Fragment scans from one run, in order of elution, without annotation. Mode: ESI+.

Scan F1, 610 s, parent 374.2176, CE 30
276.4417;100

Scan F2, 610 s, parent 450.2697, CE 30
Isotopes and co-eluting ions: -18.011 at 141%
55.8061;97
68.0613;100
92.8837;99
203.5756;93
239.5632;91
278.4556;100

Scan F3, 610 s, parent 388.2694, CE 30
57.7059;44
65.7430;41
70.7583;46
82.0799;54
82.5135;43
88.1120;100
89.1949;46
128.2638;48
282.6060;45

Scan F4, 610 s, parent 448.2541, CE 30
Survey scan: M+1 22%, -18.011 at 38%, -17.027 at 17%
59.4373;58
64.8668;57
80.5719;59
88.1116;100
90.9433;63
95.2887;69
391.3836;70

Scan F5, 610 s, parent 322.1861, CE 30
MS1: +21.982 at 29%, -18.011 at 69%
63.0386;100
63.7814;99
147.6769;93

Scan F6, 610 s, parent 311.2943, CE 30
63.2985;95
118.6821;94
123.0780;91
128.1802;90
134.7454;100
169.0749;99
185.5358;91

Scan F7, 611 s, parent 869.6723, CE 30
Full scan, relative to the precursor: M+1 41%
179.9933;45
184.0730;100
187.9870;46
362.7693;44
510.1945;42
549.7452;47

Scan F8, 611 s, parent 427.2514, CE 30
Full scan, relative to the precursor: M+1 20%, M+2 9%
105.9236;6
164.9852;7
175.9345;7
179.0011;10
194.9968;18
197.0127;7
210.9923;18
213.0073;10
229.0012;21
247.0645;7
265.0753;17
279.0547;9
279.0892;8
281.0695;15
347.1508;8
427.2515;100

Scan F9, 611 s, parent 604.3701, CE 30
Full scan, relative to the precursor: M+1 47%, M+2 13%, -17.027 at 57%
167.0663;8
427.2506;100
508.4356;10
527.2511;9

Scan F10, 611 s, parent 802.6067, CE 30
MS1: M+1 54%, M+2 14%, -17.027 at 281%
184.0527;8
184.0732;100
208.8783;4
744.5510;10

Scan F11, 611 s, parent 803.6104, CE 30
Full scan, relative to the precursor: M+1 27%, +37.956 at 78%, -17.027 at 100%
86.0965;23
146.9818;59
163.1473;4
184.0730;51
185.0771;4
247.7538;4
599.5021;18
621.4849;100
621.6119;6
745.4717;26

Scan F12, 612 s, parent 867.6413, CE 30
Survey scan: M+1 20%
118.1300;4
184.0731;100
185.0775;8
284.1850;6
322.3825;4
551.4960;4
783.8337;5

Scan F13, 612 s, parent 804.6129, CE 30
86.0963;24
93.0699;2
95.0857;3
107.0856;2
109.1011;2
121.1012;3
135.1172;2
146.9817;81
184.0735;20
339.2894;4
463.2216;4
467.2577;2
599.5026;20
600.5073;3
621.4846;100
622.4873;13
745.4774;36
746.4854;3

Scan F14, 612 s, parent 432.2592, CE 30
60.0660;72
88.1123;100
221.9047;70
355.9998;74

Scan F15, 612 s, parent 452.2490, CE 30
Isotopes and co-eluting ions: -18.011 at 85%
65.4455;94
77.9193;86
81.1526;98
118.6303;96
168.9637;96
259.6826;100

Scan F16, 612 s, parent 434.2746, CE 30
50.0923;100
54.1374;87
79.9007;81
83.8123;98
88.5343;86
127.9509;89
133.6880;90
188.3678;87
261.2171;92

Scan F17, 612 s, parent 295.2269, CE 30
52.4286;90
123.0806;100
136.9104;82

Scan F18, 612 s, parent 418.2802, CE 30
56.8637;82
57.1253;88
74.7297;89
109.6311;85
132.1347;85
162.6032;85
270.9005;90
289.1153;100

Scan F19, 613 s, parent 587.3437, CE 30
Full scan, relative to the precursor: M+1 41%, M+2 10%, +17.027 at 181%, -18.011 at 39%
81.8232;24
125.7517;25
142.6294;20
427.2517;100

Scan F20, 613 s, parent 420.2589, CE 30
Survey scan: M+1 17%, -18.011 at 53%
55.0871;100
60.2576;81
75.4803;92
98.7416;87
123.9484;80
355.6128;98

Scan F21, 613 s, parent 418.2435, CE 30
85.7027;79
88.1114;100
89.5414;75
99.9556;75
134.5449;89

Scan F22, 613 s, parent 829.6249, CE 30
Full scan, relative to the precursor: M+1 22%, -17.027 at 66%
95.0855;7
146.9818;81
184.0730;100
185.0779;10
480.7257;6
625.5191;24
647.4996;92
737.8279;6
771.4940;21

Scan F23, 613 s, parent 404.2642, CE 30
50.3278;87
51.8445;87
68.4539;100
89.4490;83
92.6522;81

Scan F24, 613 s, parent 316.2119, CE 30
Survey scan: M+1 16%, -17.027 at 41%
57.7601;85
169.8468;95
244.8168;88
316.2134;100

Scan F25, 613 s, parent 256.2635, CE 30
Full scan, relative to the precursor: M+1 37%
78.0327;27
105.0266;25
126.8678;24
256.2639;100

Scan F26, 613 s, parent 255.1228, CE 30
57.9339;82
109.1006;99
168.9351;100
181.8485;87

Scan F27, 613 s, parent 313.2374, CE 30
90.3278;100
142.5728;93
156.3575;93

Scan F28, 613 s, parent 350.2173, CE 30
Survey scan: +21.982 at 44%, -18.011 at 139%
60.3614;100
61.8031;87
71.8378;81
77.3949;100
81.1059;94
94.1610;86
202.3278;84

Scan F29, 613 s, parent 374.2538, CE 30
74.6630;91
99.0808;97
185.7548;100
307.3492;90

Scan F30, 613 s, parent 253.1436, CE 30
53.5725;91
79.8572;99
81.3813;100
127.5102;95

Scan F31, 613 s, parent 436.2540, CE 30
52.0203;95
113.9519;89
118.9543;100
201.9421;87

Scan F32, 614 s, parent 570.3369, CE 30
89.0596;100
112.0213;34
133.0864;92
203.8623;35
215.1898;34

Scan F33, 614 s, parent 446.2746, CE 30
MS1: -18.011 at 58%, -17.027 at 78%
86.8669;97
107.1317;95
119.0433;100
276.3433;93

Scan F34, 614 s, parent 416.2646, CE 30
70.0378;76
88.1117;100
157.8136;97
228.2275;97
282.9668;89
309.2788;86

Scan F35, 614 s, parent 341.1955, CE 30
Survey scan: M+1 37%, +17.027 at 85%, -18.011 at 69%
71.7081;100
78.8182;94
102.8103;90
163.6608;93
173.3537;89
176.5190;97
217.6190;90
261.7472;97
270.2224;100

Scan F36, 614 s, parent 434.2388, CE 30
53.3387;77
69.5295;85
85.2947;83
88.1119;97
112.4871;94
145.2413;83
173.7436;94
211.7339;95
314.7250;85
325.4083;100
343.5536;94

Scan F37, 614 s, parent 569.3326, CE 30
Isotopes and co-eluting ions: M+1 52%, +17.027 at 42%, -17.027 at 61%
67.8837;48
225.2159;55
323.0602;100
379.8688;60
405.1393;94
474.9686;59

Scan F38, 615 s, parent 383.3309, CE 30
61.5231;21
73.2101;21
85.2173;33
95.1383;23
105.2439;23
134.9508;24
166.9862;22
225.7235;20
383.3317;100

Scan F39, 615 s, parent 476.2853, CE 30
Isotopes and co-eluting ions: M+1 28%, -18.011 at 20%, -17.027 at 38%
54.0329;79
57.4821;85
104.3125;92
105.4102;89
110.9704;85
199.3434;100
362.6060;89

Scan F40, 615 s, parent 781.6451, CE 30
86.0963;3
124.9997;2
184.0733;100
212.1039;1

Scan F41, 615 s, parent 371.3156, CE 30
64.2666;95
86.3244;81
100.3113;78
129.0543;100
135.3506;89
177.1258;80
253.4628;81

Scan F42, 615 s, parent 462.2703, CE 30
63.0994;86
63.4607;83
112.7210;86
123.0798;100
124.0063;85
133.8320;90

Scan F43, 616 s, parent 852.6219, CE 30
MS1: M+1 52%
184.0732;100
594.7998;1
794.5677;8

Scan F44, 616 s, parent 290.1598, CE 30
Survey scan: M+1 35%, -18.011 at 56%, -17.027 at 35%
52.7820;43
56.5727;44
82.7655;41
118.4224;47
127.0756;47
157.7488;48
169.0867;100

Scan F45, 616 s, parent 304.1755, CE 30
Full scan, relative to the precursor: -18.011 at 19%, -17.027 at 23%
54.7382;87
70.1094;93
102.7397;100
109.9727;92

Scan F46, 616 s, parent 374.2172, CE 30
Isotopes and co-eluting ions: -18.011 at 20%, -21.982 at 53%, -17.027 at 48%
58.6294;82
62.9467;89
70.6582;81
71.7573;90
87.1447;100
88.1116;96
313.8731;99

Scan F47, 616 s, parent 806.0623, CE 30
86.0964;6
146.9817;13
184.0732;100
185.0756;2
243.7400;1
263.9071;1
325.9543;1
526.3243;2
600.5115;2
621.4837;2
622.4879;9
623.4900;2
633.4889;4
746.4807;3

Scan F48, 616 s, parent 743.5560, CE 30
86.0965;3
124.9996;2
184.0732;100
570.5455;3

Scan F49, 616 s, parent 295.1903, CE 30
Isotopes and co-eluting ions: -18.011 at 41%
52.1765;80
54.1096;88
55.0742;75
55.8515;100
80.5068;88
119.5581;78
132.8213;81
150.1995;82
155.6411;95

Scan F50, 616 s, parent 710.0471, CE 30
84.0808;68
91.8144;48
117.3976;48
123.1172;64
202.1069;100

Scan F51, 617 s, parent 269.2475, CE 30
66.7192;96
87.9538;91
89.4918;100
123.1168;92

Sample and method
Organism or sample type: Caenorhabditis elegans
Instrument: Thermo Orbitrap ID-X Tribrid
Material: whole worms (day 1 adults)
Time: day 1 adult
Medium: NGM plates with OP50, 51 mM NaCl
Genotype: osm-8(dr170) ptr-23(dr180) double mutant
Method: positive mode lipidomics, C18
Sample: sample source: C.Elegans tissue
Study: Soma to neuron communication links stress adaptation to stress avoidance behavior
